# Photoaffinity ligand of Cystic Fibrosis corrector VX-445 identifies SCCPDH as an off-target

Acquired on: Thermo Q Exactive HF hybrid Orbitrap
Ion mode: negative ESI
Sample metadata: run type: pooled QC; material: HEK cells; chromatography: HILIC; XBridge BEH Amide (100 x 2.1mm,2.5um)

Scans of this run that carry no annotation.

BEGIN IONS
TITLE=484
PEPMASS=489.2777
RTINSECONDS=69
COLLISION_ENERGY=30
283.1105 100
489.2771 5
283.1392 2
END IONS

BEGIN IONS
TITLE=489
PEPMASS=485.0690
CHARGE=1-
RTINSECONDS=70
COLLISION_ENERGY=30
387.0346 100
327.0176 45
248.9879 39
307.0109 36
367.0282 35
240.9989 20
259.0087 17
230.9776 15
347.0252 12
270.2279 9
439.4505 9
203.2520 8
137.1031 8
65.0393 8
END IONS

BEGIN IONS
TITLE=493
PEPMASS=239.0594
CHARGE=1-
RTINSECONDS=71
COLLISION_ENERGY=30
223.0280 100
91.0221 6
74.9906 1
END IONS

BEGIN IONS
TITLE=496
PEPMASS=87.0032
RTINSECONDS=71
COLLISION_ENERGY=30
87.0034 100
END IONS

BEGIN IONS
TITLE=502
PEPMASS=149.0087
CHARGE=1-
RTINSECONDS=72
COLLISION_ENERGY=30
149.0090 100
93.0014 9
74.9907 7
65.8982 2
90.1225 2
END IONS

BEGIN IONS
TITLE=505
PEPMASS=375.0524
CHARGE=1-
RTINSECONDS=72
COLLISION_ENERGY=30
329.0472 100
359.0126 37
231.0125 22
309.0407 19
155.0140 17
96.9926 15
211.0060 10
175.0199 9
282.9966 7
152.9838 7
227.0041 6
105.0168 6
357.0135 6
360.9915 6
225.0070 5
94.9969 5
329.0022 4
311.0364 4
284.9723 4
251.0194 3
133.0117 3
329.0935 3
289.0345 2
226.0069 2
84.0979 2
163.0036 2
91.0217 2
354.1291 2
329.0846 2
157.9034 2
301.2122 2
73.0869 2
93.0013 2
55.0186 1
END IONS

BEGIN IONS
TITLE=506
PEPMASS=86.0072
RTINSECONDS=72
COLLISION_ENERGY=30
86.0071 100
END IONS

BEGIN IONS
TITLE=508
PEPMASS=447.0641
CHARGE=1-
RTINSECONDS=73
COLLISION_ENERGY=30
225.0072 100
243.0179 23
208.9758 15
223.0277 2
END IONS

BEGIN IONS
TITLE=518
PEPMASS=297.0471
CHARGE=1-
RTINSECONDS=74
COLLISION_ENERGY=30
297.0471 100
149.0087 38
264.9844 31
281.0157 14
282.9952 5
183.0116 3
223.0288 3
276.9893 2
256.9841 2
253.2542 2
93.0011 1
251.2379 1
END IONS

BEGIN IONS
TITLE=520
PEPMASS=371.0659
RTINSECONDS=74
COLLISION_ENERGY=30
223.0281 100
149.0087 42
89.0427 25
371.0675 10
339.0012 5
355.0351 3
241.0390 2
120.9908 1
END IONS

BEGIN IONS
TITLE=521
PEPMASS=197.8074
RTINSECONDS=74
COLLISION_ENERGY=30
162.8384 100
197.8075 69
160.8416 33
61.9880 2
182.1705 2
50.9517 2
END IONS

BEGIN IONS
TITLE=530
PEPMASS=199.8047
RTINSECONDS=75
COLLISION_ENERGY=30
199.8046 100
162.8386 84
164.8354 69
155.1425 8
END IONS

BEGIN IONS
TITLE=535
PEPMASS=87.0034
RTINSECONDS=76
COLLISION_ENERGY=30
87.0034 100
END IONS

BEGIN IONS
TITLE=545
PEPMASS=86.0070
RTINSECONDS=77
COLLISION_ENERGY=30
86.0072 100
63.1157 1
50.8512 1
78.7768 1
71.4790 1
END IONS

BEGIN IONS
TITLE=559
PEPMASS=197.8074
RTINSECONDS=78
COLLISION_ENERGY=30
162.8383 100
197.8074 79
160.8413 35
181.9479 2
END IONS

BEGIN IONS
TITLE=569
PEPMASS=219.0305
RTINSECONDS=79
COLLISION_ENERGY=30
178.9920 100
198.9814 98
170.9869 90
198.9993 84
190.9919 33
132.9904 28
142.9918 28
100.8738 25
109.8897 25
127.0969 24
101.0075 23
END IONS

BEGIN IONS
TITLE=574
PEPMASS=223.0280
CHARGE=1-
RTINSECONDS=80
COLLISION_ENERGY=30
223.0281 100
93.0013 3
74.9907 2
149.0087 2
206.9965 2
182.9876 1
116.9948 1
202.9928 1
END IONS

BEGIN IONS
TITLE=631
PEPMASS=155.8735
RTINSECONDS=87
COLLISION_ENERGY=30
57.9754 100
155.8735 77
146.2765 3
144.7312 3
98.9099 3
END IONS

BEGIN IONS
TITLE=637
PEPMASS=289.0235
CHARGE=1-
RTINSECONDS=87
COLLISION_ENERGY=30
228.9889 100
248.9965 100
225.0067 63
57.0343 58
87.0086 52
254.7657 38
72.0890 36
60.8860 32
END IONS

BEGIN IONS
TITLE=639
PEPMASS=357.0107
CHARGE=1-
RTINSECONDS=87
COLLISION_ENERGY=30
112.9849 100
68.9958 48
208.0816 38
208.0591 34
336.9923 23
316.9816 17
357.0154 14
303.3751 14
57.9380 13
END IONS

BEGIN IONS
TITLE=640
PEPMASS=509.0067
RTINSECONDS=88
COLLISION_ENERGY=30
281.2489 100
112.9849 89
68.9957 47
283.2638 24
255.2323 13
152.9956 10
78.9590 6
282.2534 5
368.7805 5
236.2557 5
314.9092 5
144.0461 5
431.7883 4
END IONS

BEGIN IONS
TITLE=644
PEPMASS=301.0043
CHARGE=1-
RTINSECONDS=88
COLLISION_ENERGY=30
282.9950 100
78.9590 42
240.9906 4
197.0029 4
266.9639 4
282.9591 4
232.9841 3
284.9738 2
216.9896 2
260.9973 2
280.9858 2
282.9668 2
217.1192 2
117.9868 2
116.9948 2
END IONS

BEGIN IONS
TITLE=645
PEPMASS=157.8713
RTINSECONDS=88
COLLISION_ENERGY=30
57.9754 100
157.8712 85
134.7275 5
94.7138 5
86.7318 5
124.7863 5
115.6586 5
102.0841 4
144.6996 4
64.2060 4
61.1873 4
END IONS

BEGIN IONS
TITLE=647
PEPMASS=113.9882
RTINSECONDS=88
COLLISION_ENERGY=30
68.9957 100
69.9991 81
74.1433 8
51.4122 7
END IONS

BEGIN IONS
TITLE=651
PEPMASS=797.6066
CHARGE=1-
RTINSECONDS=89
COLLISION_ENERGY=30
288.2924 100
737.5842 65
241.2168 28
466.2923 5
78.9588 5
288.2549 4
737.4337 3
288.3195 3
81.9552 3
244.8503 3
359.2157 2
160.8328 2
186.8005 2
103.8817 2
END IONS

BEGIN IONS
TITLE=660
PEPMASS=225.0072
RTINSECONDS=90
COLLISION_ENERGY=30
225.0075 100
208.9761 62
126.9044 11
204.9896 8
93.0014 2
208.9528 2
208.9988 1
85.9441 1
85.8657 1
END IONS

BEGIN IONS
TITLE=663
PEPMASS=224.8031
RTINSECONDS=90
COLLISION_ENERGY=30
224.8035 100
208.9763 78
126.9045 18
204.9893 14
185.0980 3
188.9184 3
208.9971 3
END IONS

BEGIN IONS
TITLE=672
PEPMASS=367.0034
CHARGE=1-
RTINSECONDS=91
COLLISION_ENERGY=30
219.0054 100
198.9986 85
242.9894 71
222.9797 44
235.8146 44
114.0816 43
269.1147 40
267.0689 38
105.9575 37
END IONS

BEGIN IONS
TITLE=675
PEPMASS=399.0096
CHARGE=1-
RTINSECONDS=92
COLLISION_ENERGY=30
231.0063 100
210.9972 71
246.1808 55
149.0744 51
395.7698 50
END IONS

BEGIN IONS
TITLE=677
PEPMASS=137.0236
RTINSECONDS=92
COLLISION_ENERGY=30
93.0345 100
137.0238 13
END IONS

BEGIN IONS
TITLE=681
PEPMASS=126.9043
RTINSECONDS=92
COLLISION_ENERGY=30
126.9041 100
84.5051 3
110.3824 3
END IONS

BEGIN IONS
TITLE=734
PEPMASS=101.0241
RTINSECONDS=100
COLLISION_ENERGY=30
57.0343 100
END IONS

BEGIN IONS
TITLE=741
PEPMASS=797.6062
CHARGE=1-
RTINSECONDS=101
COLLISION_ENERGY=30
288.2925 100
737.5855 69
241.2169 35
466.2917 5
78.9592 5
168.0439 3
81.9553 3
666.3472 3
375.8124 3
318.9117 3
737.7144 2
END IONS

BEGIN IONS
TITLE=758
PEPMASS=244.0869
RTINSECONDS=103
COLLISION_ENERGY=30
244.0874 100
201.0812 32
167.0929 20
157.0900 6
56.9385 6
182.0745 5
216.1033 5
152.1369 4
END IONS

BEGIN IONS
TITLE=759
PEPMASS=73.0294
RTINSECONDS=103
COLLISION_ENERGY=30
73.0294 100
55.0185 41
END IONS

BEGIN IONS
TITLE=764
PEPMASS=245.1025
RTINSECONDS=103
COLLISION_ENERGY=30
202.0870 100
168.0991 69
158.0970 18
87.0087 17
124.1093 17
201.1025 16
211.1051 12
167.1150 11
76.0195 10
70.0630 7
185.0808 5
59.0135 5
197.0930 5
141.0703 5
204.9897 4
183.1018 3
121.0873 3
97.0375 2
122.0933 2
224.9964 2
143.0703 2
END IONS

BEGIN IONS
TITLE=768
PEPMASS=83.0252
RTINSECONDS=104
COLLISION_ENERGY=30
83.0251 100
66.9590 6
65.6921 5
END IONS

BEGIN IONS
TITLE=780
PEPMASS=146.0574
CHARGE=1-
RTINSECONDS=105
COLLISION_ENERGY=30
146.0572 100
77.2363 4
96.8645 3
66.9887 3
END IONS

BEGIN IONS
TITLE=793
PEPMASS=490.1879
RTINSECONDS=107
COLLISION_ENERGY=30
245.0933 100
244.0869 98
201.0817 13
167.0939 8
202.0868 7
168.0988 7
435.2417 5
442.3140 5
196.9968 5
65.9930 5
131.9260 5
51.0148 5
END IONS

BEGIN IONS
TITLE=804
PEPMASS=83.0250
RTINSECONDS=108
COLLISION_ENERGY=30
83.0251 100
66.9591 24
79.9177 4
END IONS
